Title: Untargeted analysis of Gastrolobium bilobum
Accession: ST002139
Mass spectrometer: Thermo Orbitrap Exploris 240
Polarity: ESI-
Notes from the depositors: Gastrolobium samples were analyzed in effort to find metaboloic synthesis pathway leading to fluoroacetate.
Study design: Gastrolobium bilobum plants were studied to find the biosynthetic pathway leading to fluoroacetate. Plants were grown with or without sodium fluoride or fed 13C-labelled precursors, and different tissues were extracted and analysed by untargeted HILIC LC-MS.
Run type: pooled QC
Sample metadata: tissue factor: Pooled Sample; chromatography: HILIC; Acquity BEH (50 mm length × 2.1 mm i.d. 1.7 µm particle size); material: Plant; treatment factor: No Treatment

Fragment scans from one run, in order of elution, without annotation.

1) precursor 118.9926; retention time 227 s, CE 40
# m/z,I(rel)
66.010,27
82.928,26
118.992,100

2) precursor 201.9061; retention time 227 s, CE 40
# m/z,I(rel)
61.989,10
99.926,7
110.896,5
116.929,100
157.896,5
164.836,20
166.834,8

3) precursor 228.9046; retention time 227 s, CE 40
# m/z,I(rel)
61.988,6
95.952,9
100.934,72
113.989,4
127.942,5
139.942,4
140.950,6
144.923,20
155.937,4
173.948,9
184.940,5
185.947,8
202.079,100
203.083,13

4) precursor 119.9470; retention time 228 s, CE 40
# m/z,I(rel)
61.988,100
93.021,19
119.947,18

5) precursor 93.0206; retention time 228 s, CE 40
# m/z,I(rel)
44.998,61
47.002,81
65.015,6
66.010,6
93.021,100

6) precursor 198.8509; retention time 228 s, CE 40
# m/z,I(rel)
61.989,11
70.992,5
71.052,6
72.034,5
92.028,5
118.009,5
119.839,5
136.863,100
163.840,7
165.078,6
198.851,9
